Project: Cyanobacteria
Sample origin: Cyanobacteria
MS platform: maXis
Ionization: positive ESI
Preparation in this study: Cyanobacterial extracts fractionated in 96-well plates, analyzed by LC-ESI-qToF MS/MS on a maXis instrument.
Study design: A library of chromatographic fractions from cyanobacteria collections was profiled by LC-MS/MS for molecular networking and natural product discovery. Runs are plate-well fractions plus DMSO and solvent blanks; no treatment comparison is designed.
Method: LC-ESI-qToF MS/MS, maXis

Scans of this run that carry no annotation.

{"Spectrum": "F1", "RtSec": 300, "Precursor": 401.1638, "ions": {"369.2031": 1.000, "341.2063": 0.713, "283.1657": 0.705, "314.1820": 0.620, "356.2228": 0.612, "357.2052": 0.597, "343.2144": 0.589, "217.0779": 0.573, "384.2224": 0.519, "355.1821": 0.496}}

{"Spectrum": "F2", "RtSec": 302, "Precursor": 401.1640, "ions": {"341.2129": 1.000, "219.0979": 0.575, "296.2831": 0.448, "177.0526": 0.410, "231.0968": 0.358, "325.2198": 0.358, "356.1925": 0.335, "399.2180": 0.311, "383.2200": 0.307, "115.9793": 0.274}}

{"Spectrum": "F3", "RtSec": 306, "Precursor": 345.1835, "ions": {"327.2272": 1.000, "343.2285": 0.789, "286.1932": 0.571, "269.1846": 0.534, "106.0361": 0.497, "328.2295": 0.441, "239.1463": 0.360, "258.8788": 0.348, "158.1004": 0.342, "193.1223": 0.329}}

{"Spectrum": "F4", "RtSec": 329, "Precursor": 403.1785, "ions": {"303.1922": 1.000, "299.1984": 0.632, "401.2306": 0.298, "343.2236": 0.295, "304.1960": 0.254, "300.2033": 0.236, "386.2433": 0.236, "327.2249": 0.181, "344.2060": 0.133, "276.1670": 0.116}}

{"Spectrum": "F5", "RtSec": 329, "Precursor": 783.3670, "ions": {"403.2450": 1.000, "303.1911": 0.257, "404.2460": 0.227, "343.2234": 0.185, "299.1993": 0.177, "327.2294": 0.144, "300.1963": 0.123, "402.2184": 0.099, "304.1954": 0.097, "77.9203": 0.095}}

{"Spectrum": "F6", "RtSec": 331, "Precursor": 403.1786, "ions": {"303.1922": 1.000, "299.1985": 0.696, "343.2253": 0.659, "304.1939": 0.278, "300.2024": 0.265, "386.2430": 0.187, "385.2280": 0.175, "344.2269": 0.136, "327.2220": 0.134, "401.2348": 0.130}}

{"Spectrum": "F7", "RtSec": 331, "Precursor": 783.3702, "ions": {"403.2453": 1.000, "303.1923": 0.363, "299.1957": 0.249, "404.2488": 0.240, "343.2216": 0.142, "405.2536": 0.102, "300.2022": 0.081, "249.1461": 0.067, "304.1956": 0.065, "325.2125": 0.060}}

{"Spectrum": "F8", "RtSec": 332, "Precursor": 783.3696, "ions": {"403.2437": 1.000, "404.2458": 0.406, "303.1923": 0.354, "299.1968": 0.279, "343.2228": 0.128, "327.2305": 0.076, "300.1991": 0.073, "385.2323": 0.061, "261.1904": 0.050, "344.2268": 0.049}}

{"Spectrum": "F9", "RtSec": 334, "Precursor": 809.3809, "ions": {"403.2456": 1.000, "303.1924": 0.603, "429.2588": 0.431, "299.1967": 0.411, "430.2697": 0.325, "369.2394": 0.312, "404.2513": 0.294, "370.2400": 0.194, "386.2487": 0.171, "343.2223": 0.151}}

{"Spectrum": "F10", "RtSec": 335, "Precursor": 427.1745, "ions": {"367.2248": 1.000, "368.2262": 0.369, "369.2367": 0.117, "349.1953": 0.083, "307.2005": 0.072, "355.1628": 0.044, "54.0395": 0.041, "308.2053": 0.040, "135.1172": 0.039, "245.1200": 0.038}}

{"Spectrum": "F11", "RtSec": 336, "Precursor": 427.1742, "ions": {"367.2234": 1.000, "368.2276": 0.275, "369.2384": 0.063, "349.2014": 0.041, "425.2170": 0.026, "149.0924": 0.021, "181.1115": 0.021, "217.1625": 0.021, "193.1503": 0.021}}

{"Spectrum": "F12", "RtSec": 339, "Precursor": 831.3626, "ions": {"427.2476": 1.000, "367.2259": 0.471, "428.2488": 0.232, "368.2320": 0.104, "307.2000": 0.096, "429.2509": 0.076, "115.8707": 0.057, "369.2303": 0.054, "827.9804": 0.047, "367.1208": 0.042}}
